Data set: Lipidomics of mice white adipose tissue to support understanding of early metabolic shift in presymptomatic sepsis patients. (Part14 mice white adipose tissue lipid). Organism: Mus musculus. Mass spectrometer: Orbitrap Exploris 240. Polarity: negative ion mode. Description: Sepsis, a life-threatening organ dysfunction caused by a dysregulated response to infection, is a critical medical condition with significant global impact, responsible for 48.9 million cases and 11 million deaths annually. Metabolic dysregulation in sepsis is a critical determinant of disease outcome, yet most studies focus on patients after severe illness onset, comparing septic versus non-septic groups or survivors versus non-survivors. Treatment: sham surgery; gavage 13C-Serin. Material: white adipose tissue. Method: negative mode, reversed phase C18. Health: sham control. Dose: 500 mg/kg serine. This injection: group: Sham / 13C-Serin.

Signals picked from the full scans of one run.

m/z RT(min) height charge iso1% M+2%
728.283 7.82 3.6e5 1 38 97
738.313 7.82 3.6e5 1 41 59
1026.521 7.82 2.9e5 1 56 19
729.416 7.82 1.9e5 1 39 -
820.547 7.82 1.5e5 1 52 -
872.120 7.82 1.5e5 1 56 64
657.454 7.82 1.4e5 1 34 -
1094.509 7.82 1.3e5 - - -
958.533 7.83 5.4e5 1 59 -
818.547 7.83 3.3e5 - - -
964.550 7.83 2.3e5 1 60 15
864.576 7.83 1.7e5 1 59 -
1019.502 7.83 1.4e5 - - -
1033.552 7.83 1.3e5 - - -
893.155 7.84 4.9e5 - - -
878.591 7.84 4.9e5 1 57 21
895.154 7.84 4.2e5 1 54 32
521.082 7.84 2.3e5 1 44 32
880.537 7.84 1.8e5 1 62 19
845.566 7.84 1.6e5 1 42 -
874.482 7.84 1.6e5 - - -
871.163 7.84 1.5e5 1 58 -
806.495 7.85 6.5e5 1 48 23
894.156 7.85 4.6e5 - - -
833.188 7.85 4.0e5 1 81 70
868.465 7.85 4.0e5 1 50 29
879.193 7.85 3.6e5 1 83 72
567.088 7.85 2.8e5 1 56 36
803.105 7.85 2.7e5 1 69 63
936.452 7.85 1.9e5 1 68 -
773.533 7.86 4.4e5 1 44 -
806.592 7.86 1.6e5 - - -
869.165 7.86 1.4e5 1 88 -
1088.492 7.86 1.3e5 - - -
271.921 7.88 1.7e5 - - -
502.137 7.89 2.9e5 - - -
512.166 7.89 2.4e5 - - -
215.868 7.91 4.5e5 - - -
580.494 7.91 2.5e5 1 44 -
790.561 7.91 1.9e5 1 52 -
263.889 7.91 1.6e5 - - -
207.837 7.92 3.5e5 - - -
812.581 7.94 3.9e5 - - -
736.525 7.94 1.7e5 1 47 -
768.554 7.95 2.6e5 - - -
844.465 7.95 1.4e5 1 53 -
782.495 7.96 2.5e5 1 43 -
556.494 7.96 1.4e5 - - -
837.584 7.97 4.7e5 - - -
813.585 7.98 2.0e5 - - -
1066.068 7.98 1.7e5 1 92 -
734.511 7.98 1.4e5 - - -
769.557 7.98 1.4e5 - - -
1068.067 7.99 3.7e5 1 52 53
790.539 7.99 2.7e5 1 54 -
1028.097 7.99 2.0e5 1 69 -
1008.153 7.99 1.8e5 - - -
836.581 8.00 9.8e5 - - -
1090.104 8.00 4.3e5 - - -
1001.508 8.00 2.2e5 - - -
954.130 8.00 2.1e5 1 97 54
1005.153 8.00 1.9e5 1 73 89
224.027 8.01 6.9e5 - - -
792.529 8.01 3.3e5 - - -
976.232 8.01 2.1e5 - - -
959.228 8.01 2.0e5 - - -
996.125 8.01 1.9e5 1 91 86
1110.108 8.01 1.5e5 - - -
1077.110 8.01 1.4e5 - - -
1084.130 8.01 1.4e5 - - -
671.120 8.01 1.3e5 - - -
507.121 8.03 5.0e5 - - -
953.360 8.03 2.3e5 - - -
1065.212 8.03 2.3e5 1 95 52
995.198 8.03 2.1e5 1 70 62
854.522 8.03 2.1e5 1 39 -
1078.112 8.03 2.0e5 1 72 -
580.070 8.03 1.9e5 - - -
670.120 8.03 1.8e5 - - -
986.213 8.03 1.7e5 - - -
995.125 8.03 1.7e5 - - -
201.071 8.03 1.5e5 - - -
852.575 8.04 8.2e5 1 59 -
1092.102 8.04 5.8e5 1 63 48
203.074 8.04 2.6e5 - - -
1063.229 8.04 2.3e5 1 92 -
1072.180 8.04 2.0e5 1 72 -
794.530 8.04 1.5e5 - - -
978.131 8.04 1.5e5 - - -
1062.476 8.04 1.5e5 - - -
1118.138 8.04 1.4e5 1 102 104
977.230 8.05 8.2e5 1 76 60
1055.150 8.05 6.9e5 1 37 -
696.497 8.05 5.8e5 1 46 -
932.518 8.05 5.5e5 1 50 -
225.025 8.05 5.2e5 - - -
1091.105 8.05 3.7e5 - - -
1038.131 8.05 3.4e5 1 93 -
741.159 8.05 2.9e5 1 63 -
952.108 8.05 2.1e5 - - -
729.177 8.05 2.0e5 1 71 -
993.201 8.05 1.8e5 - - -
939.537 8.05 1.7e5 - - -
440.888 8.05 1.6e5 - - -
1142.179 8.05 1.3e5 - - -
203.087 8.06 5.7e5 - - -
1100.132 8.06 5.4e5 1 86 80
980.229 8.06 3.7e5 1 61 26
579.070 8.06 3.6e5 - - -
1000.504 8.06 3.1e5 - - -
1048.162 8.06 3.1e5 1 101 -
1104.132 8.06 2.1e5 - - -
508.122 8.06 1.8e5 - - -
581.068 8.06 1.5e5 - - -
860.519 8.06 1.4e5 - - -
793.534 8.06 1.4e5 - - -
1046.116 8.07 7.7e5 1 46 -
1071.179 8.07 1.7e5 - - -
887.566 8.08 7.5e5 1 60 21
938.535 8.08 2.6e5 - - -
669.120 8.08 2.5e5 - - -
832.510 8.09 6.2e5 1 51 -
840.574 8.09 3.0e5 1 55 -
962.469 8.09 1.9e5 - - -
894.481 8.10 3.4e5 1 58 -
976.131 8.10 1.9e5 - - -
787.575 8.10 1.8e5 - - -
865.591 8.11 3.9e5 1 65 -
927.561 8.11 2.9e5 1 40 -
900.498 8.11 1.5e5 1 74 -
939.178 8.11 1.4e5 - - -
794.141 8.12 1.8e5 - - -
862.489 8.12 1.4e5 - - -
932.105 8.13 8.2e5 - - -
924.076 8.13 2.1e5 1 72 -
653.087 8.13 2.1e5 - - -
923.077 8.13 1.9e5 - - -
543.478 8.13 1.3e5 - - -
947.181 8.15 6.5e5 1 87 71
815.178 8.16 8.7e5 1 76 63
796.598 8.16 4.1e5 - - -
903.153 8.16 2.4e5 1 72 68
598.505 8.17 8.0e5 1 39 -
869.164 8.17 7.7e5 1 87 108
933.107 8.17 5.7e5 1 85 54
896.186 8.17 3.3e5 1 86 64
731.531 8.17 3.0e5 1 53 -
922.076 8.17 2.0e5 - - -
654.088 8.17 1.6e5 1 56 -
671.099 8.17 1.6e5 - - -
782.493 8.18 2.1e5 1 46 -
862.597 8.18 2.0e5 1 51 -
552.500 8.18 1.9e5 1 53 -
687.393 8.18 1.8e5 1 44 -
831.586 8.18 1.5e5 - - -
684.497 8.19 5.1e5 1 46 -
858.548 8.19 3.6e5 1 54 -
896.562 8.19 3.5e5 1 47 17
588.476 8.19 3.2e5 1 52 36
958.533 8.19 2.0e5 1 60 -
874.161 8.19 1.8e5 1 54 -
743.069 8.19 1.6e5 - - -
626.253 8.19 1.6e5 - - -
628.252 8.20 6.7e5 1 38 91
638.281 8.20 4.6e5 1 38 66
879.193 8.20 2.9e5 1 79 81
920.517 8.20 2.3e5 1 48 -
615.495 8.20 1.6e5 - - -
830.582 8.21 6.6e5 - - -
521.082 8.21 6.5e5 1 40 30
666.492 8.21 4.9e5 1 39 -
629.384 8.21 2.0e5 1 45 -
878.549 8.21 1.6e5 - - -
567.088 8.22 9.0e5 1 49 35
625.411 8.22 1.8e5 1 41 -
793.569 8.22 1.5e5 - - -
557.423 8.23 3.3e5 1 28 -
632.246 8.23 2.0e5 1 45 -
491.359 8.25 2.4e5 1 36 -
1005.426 8.25 2.1e5 - - -
586.507 8.25 2.0e5 1 50 -
600.519 8.25 1.6e5 1 46 -
595.099 8.25 1.6e5 - - -
668.506 8.25 1.5e5 1 51 -
636.278 8.26 5.8e5 1 35 -
654.492 8.26 2.8e5 1 43 -
804.470 8.26 2.3e5 1 50 52
908.487 8.26 2.1e5 1 53 -
831.484 8.26 1.7e5 1 36 -
445.084 8.26 1.4e5 1 36 -
944.457 8.28 4.7e5 1 56 21
891.435 8.28 2.8e5 1 89 -
1494.030 8.28 2.4e5 1 115 40
937.440 8.28 1.5e5 1 56 -
1006.427 8.29 2.5e5 1 52 -
844.476 8.29 2.4e5 1 54 25
1074.417 8.29 1.9e5 1 49 -
1086.130 8.29 1.6e5 1 79 55
636.481 8.30 9.1e5 1 38 9
882.487 8.30 4.3e5 1 47 19
558.465 8.30 3.9e5 1 38 -
899.564 8.30 3.4e5 - - -
860.493 8.30 1.8e5 1 58 34
1012.444 8.30 1.7e5 1 54 -
866.458 8.30 1.7e5 1 47 -
647.354 8.31 3.3e5 1 40 68
657.382 8.31 2.5e5 1 42 39
937.181 8.32 4.5e5 1 84 77
585.485 8.32 3.6e5 1 31 -
830.475 8.32 1.7e5 - - -
241.946 8.32 1.4e5 - - -
560.463 8.33 1.3e5 - - -
900.568 8.34 2.0e5 1 39 -
764.327 8.35 2.3e5 1 55 62
893.155 8.36 5.8e5 1 83 79
754.298 8.36 3.8e5 1 43 96
838.596 8.41 5.7e5 1 53 -
776.522 8.42 4.3e5 1 59 21
840.573 8.43 7.9e5 1 57 18
308.908 8.43 1.6e5 - - -
219.845 8.44 8.8e5 - - -
502.138 8.44 4.2e5 1 29 -
492.109 8.44 2.7e5 - - -
817.157 8.44 2.1e5 1 74 69
255.822 8.44 2.0e5 - - -
870.481 8.44 2.0e5 - - -
854.591 8.45 8.0e5 1 51 16
704.283 8.45 6.1e5 1 39 89
817.579 8.45 5.0e5 - - -
808.510 8.45 3.7e5 1 58 22
494.106 8.45 2.4e5 1 28 40
836.539 8.45 2.2e5 1 51 23
714.311 8.46 4.1e5 - - -
716.308 8.46 2.6e5 - - -
708.276 8.46 1.8e5 1 38 -
974.732 8.46 1.5e5 1 65 -
352.853 8.46 1.3e5 - - -
692.515 8.47 3.8e5 1 49 -
878.690 8.47 1.8e5 1 50 -
632.426 8.47 1.4e5 - - -
668.467 8.48 7.2e5 1 48 11
713.484 8.48 4.7e5 - - -
692.486 8.48 4.7e5 1 40 -
705.416 8.48 2.7e5 1 50 -
682.362 8.48 2.1e5 - - -
864.676 8.48 2.0e5 1 45 -
818.584 8.48 1.9e5 - - -
1194.893 8.48 1.9e5 1 69 66
714.473 8.48 1.7e5 1 41 28
691.491 8.48 1.6e5 - - -
372.901 8.48 1.4e5 - - -
634.424 8.48 1.3e5 1 52 -
723.370 8.49 6.0e5 1 44 83
1141.981 8.49 3.4e5 1 88 74
637.515 8.49 3.4e5 1 41 -
203.087 8.49 2.7e5 - - -
675.369 8.49 2.5e5 1 41 -
685.397 8.49 2.3e5 1 30 -
701.441 8.49 2.3e5 - - -
288.936 8.49 1.9e5 - - -
755.380 8.49 1.8e5 1 38 -
641.493 8.49 1.8e5 1 49 -
765.408 8.49 1.5e5 1 54 -
633.455 8.50 1.9e5 - - -
440.889 8.50 1.7e5 - - -
695.428 8.50 1.6e5 1 43 -
640.472 8.50 1.5e5 - - -
728.463 8.50 1.4e5 1 50 -
650.467 8.50 1.3e5 - - -
712.481 8.51 7.4e5 - - -
953.122 8.51 3.0e5 1 95 91
700.371 8.51 1.7e5 - - -
726.371 8.51 1.6e5 1 56 35
646.481 8.53 5.2e5 1 44 15
717.339 8.53 4.3e5 1 40 -
598.441 8.53 1.4e5 - - -
651.420 8.53 1.3e5 - - -
304.914 8.54 5.8e5 1 10 -
624.501 8.54 2.2e5 - - -
242.943 8.56 2.8e5 - - -
830.548 8.57 1.4e5 1 58 -
630.268 8.57 1.4e5 1 36 88
683.470 8.58 2.4e5 1 32 -
754.298 8.59 6.4e5 1 45 93
764.327 8.59 3.7e5 1 45 64
755.431 8.59 2.1e5 1 41 21
786.566 8.60 2.8e5 1 55 -
758.295 8.60 2.0e5 1 42 27
751.458 8.60 1.6e5 - - -
880.566 8.61 1.7e5 1 52 19
215.868 8.66 4.8e5 - - -
209.834 8.66 1.5e5 - - -
745.138 8.67 2.2e5 1 47 20
878.485 8.67 1.5e5 1 52 -
816.516 8.68 2.2e5 1 52 17
744.139 8.69 2.6e5 - - -
752.522 8.70 1.4e5 1 45 -
724.609 8.73 2.1e5 1 56 15
783.599 8.74 3.8e5 1 52 17
207.837 8.75 4.5e5 - - -
257.819 8.75 1.8e5 - - -
709.551 8.76 2.0e5 1 49 -
778.560 8.78 5.0e5 1 50 15
229.921 8.78 2.8e5 - - -
261.892 8.78 2.6e5 - - -
263.889 8.78 1.7e5 - - -
221.842 8.79 6.0e5 - - -
640.516 8.79 1.6e5 - - -
341.049 8.79 1.3e5 - - -
913.580 8.80 4.5e5 1 54 18
740.484 8.80 3.4e5 1 47 13
654.267 8.80 2.9e5 1 42 90
802.455 8.80 2.3e5 1 50 18
764.523 8.83 7.8e5 1 52 -
664.296 8.83 1.5e5 1 35 -
205.840 8.85 4.4e5 - - -
217.866 8.85 3.4e5 - - -
702.508 8.85 3.3e5 1 51 14
225.897 8.85 3.3e5 - - -
887.564 8.85 3.1e5 1 54 19
231.918 8.85 1.9e5 - - -
229.874 8.86 3.2e5 - - -
708.503 8.86 1.4e5 1 51 -
582.510 8.87 3.0e5 1 41 14
774.541 8.87 2.4e5 1 56 -
650.497 8.88 2.1e5 1 48 -
504.135 8.89 2.7e5 - - -
893.154 8.89 1.9e5 1 82 75
792.506 8.91 3.0e5 1 22 -
910.435 8.91 1.5e5 - - -
982.428 8.92 3.4e5 1 58 19
836.494 8.92 2.5e5 1 55 -
239.903 8.92 2.1e5 - - -
1050.416 8.92 1.8e5 1 61 28
792.594 8.92 1.7e5 - - -
989.447 8.92 1.4e5 - - -
904.480 8.92 1.3e5 1 52 -
920.457 8.94 6.5e5 1 52 16
868.442 8.94 3.6e5 - - -
820.478 8.94 2.9e5 1 57 22
807.485 8.94 2.3e5 - - -
922.577 8.94 1.8e5 - - -
926.475 8.94 1.6e5 - - -
785.509 8.94 1.4e5 1 43 28
780.471 8.95 3.0e5 1 47 46
806.474 8.95 2.6e5 - - -
1468.012 8.95 2.3e5 1 90 47
1015.087 8.95 1.6e5 - - -
822.587 8.95 1.3e5 - - -
1085.128 8.96 7.8e5 1 108 -
1446.033 8.96 6.4e5 1 91 53
614.492 8.96 5.7e5 1 45 37
858.486 8.96 5.3e5 1 52 14
641.511 8.96 4.5e5 1 52 14
867.435 8.96 3.7e5 - - -
884.487 8.96 3.4e5 1 48 19
421.226 8.96 2.7e5 1 23 -
981.426 8.96 2.6e5 - - -
713.409 8.96 2.0e5 - - -
856.494 8.96 1.9e5 1 48 -
842.458 8.96 1.8e5 1 48 -
936.430 8.96 1.7e5 1 70 47
927.489 8.96 1.6e5 1 45 -
913.440 8.96 1.6e5 1 55 -
703.380 8.97 2.7e5 1 39 66
988.444 8.97 2.2e5 - - -
869.448 8.97 1.5e5 - - -
1043.396 8.97 1.5e5 1 46 -
775.596 8.98 9.3e5 1 52 14
624.520 8.99 8.4e5 1 48 12
512.166 8.99 2.9e5 - - -
578.515 8.99 1.9e5 1 44 -
658.282 8.99 1.4e5 - - -
788.581 9.00 4.2e5 1 55 13
744.294 9.01 1.4e5 1 67 31
239.949 9.02 4.1e5 - - -
727.107 9.03 6.3e5 1 67 53
907.207 9.03 3.6e5 - - -
908.207 9.03 3.3e5 1 83 49
1025.160 9.04 3.6e5 1 99 91
946.578 9.04 2.2e5 1 67 24
654.267 9.06 3.4e5 1 40 88
664.296 9.07 2.5e5 1 37 64
740.328 9.08 3.9e5 1 43 -
752.521 9.09 6.2e5 1 48 16
655.400 9.09 1.4e5 - - -
790.539 9.10 4.9e5 1 57 20
731.432 9.10 2.3e5 - - -
953.122 9.10 2.3e5 1 92 86
766.539 9.12 6.0e5 1 49 74
760.527 9.12 4.9e5 1 53 12
830.521 9.12 2.1e5 1 47 -
1044.493 9.12 1.5e5 - - -
908.517 9.13 7.2e5 1 48 15
976.505 9.13 3.9e5 1 51 18
816.515 9.13 3.2e5 1 54 -
878.485 9.13 2.0e5 - - -
969.486 9.13 1.9e5 1 50 19
862.519 9.13 1.8e5 1 45 18
983.537 9.13 1.4e5 1 84 -
